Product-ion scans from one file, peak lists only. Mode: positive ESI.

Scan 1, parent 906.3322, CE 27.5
906.332:681 336.122:34 334.107:999 322.102:21 321.094:30 320.092:62 319.084:540 318.076:109 304.060:82 302.081:23 290.081:102 114.091:22

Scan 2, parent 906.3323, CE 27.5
906.332:601 334.107:999 320.091:85 319.084:565 318.076:121 304.060:94 302.081:30 290.081:94

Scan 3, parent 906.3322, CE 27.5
906.332:658 334.107:999 320.092:22 319.084:561 318.076:121 304.060:79 302.082:22 290.081:91 114.092:27

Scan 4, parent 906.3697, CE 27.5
906.370:348 334.107:999 319.084:412 318.076:74 304.061:55 290.081:61

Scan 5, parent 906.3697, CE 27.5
906.370:348 334.107:999 319.084:412 318.076:74 304.061:55 290.081:61

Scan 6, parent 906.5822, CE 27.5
496.340:290 184.073:999 125.000:62 86.097:122

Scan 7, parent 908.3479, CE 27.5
908.347:217 336.123:999 335.110:22 334.107:39 321.100:275 320.091:122 319.083:25 306.077:29 292.097:92

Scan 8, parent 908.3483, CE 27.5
908.349:234 336.123:999 321.099:65 320.092:99 292.097:29

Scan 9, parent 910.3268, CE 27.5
910.328:554 334.107:999 319.084:570 318.076:138 304.060:93 302.079:32 290.081:120

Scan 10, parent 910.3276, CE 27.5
910.328:633 336.122:31 334.107:999 319.084:490 318.076:100 304.061:83 302.081:25 290.081:85

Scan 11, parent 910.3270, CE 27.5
910.327:616 334.107:999 319.084:527 318.076:124 304.060:83 302.081:26 290.081:87

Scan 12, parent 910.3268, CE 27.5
910.328:554 334.107:999 319.084:570 318.076:138 304.060:93 302.079:32 290.081:120

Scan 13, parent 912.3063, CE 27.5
912.306:560 336.121:42 335.111:27 334.107:999 320.092:197 319.084:604 318.076:132 304.060:98 302.081:32 290.081:101

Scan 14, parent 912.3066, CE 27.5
912.306:45 334.108:26 320.092:999 292.096:29

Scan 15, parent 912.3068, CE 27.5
912.305:550 336.124:26 334.107:999 320.092:302 319.084:567 318.076:142 304.060:93 302.082:32 290.081:109

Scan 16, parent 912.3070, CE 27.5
912.303:134 334.107:136 320.091:999 319.084:69 318.076:22 292.096:30

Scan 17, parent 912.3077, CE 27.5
912.305:566 334.107:999 320.092:31 319.084:576 318.076:124 304.060:87 302.081:35 290.081:95

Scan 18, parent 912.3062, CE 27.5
912.305:254 334.107:256 320.092:999 319.084:133 318.076:44 304.060:24 292.096:29 290.081:28

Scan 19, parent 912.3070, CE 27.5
912.305:550 334.107:999 320.091:52 319.084:563 318.076:124 304.060:91 302.081:31 290.081:103

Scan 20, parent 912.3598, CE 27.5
320.092:999 292.096:27

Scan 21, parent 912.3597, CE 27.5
320.092:999 292.097:36

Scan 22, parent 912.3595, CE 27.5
320.092:999 292.096:34

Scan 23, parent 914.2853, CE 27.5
914.287:450 334.107:999 322.107:38 320.091:25 319.084:580 318.076:134 304.060:100 302.082:32 290.081:113

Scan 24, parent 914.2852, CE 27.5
914.289:497 336.123:304 334.107:999 320.092:82 319.084:569 318.076:126 304.060:88 302.081:40 290.081:91

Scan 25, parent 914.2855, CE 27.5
914.285:513 336.124:39 334.107:999 320.092:46 319.084:566 318.076:127 304.060:66 290.081:83

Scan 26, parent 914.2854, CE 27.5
914.288:438 334.107:999 320.088:21 319.084:546 318.076:139 304.060:102 302.081:29 290.081:108

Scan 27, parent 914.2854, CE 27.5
914.288:438 334.107:999 320.088:21 319.084:546 318.076:139 304.060:102 302.081:29 290.081:108

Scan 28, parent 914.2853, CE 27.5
914.287:450 334.107:999 322.107:38 320.091:25 319.084:580 318.076:134 304.060:100 302.082:32 290.081:113

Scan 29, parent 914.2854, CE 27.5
914.288:438 334.107:999 320.088:21 319.084:546 318.076:139 304.060:102 302.081:29 290.081:108

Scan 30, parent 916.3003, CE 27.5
916.302:451 334.107:999 319.084:522 318.076:129 304.060:91 302.081:33 290.081:99

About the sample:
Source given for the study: Coptis chinensis
Mass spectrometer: Q Exactive
Study: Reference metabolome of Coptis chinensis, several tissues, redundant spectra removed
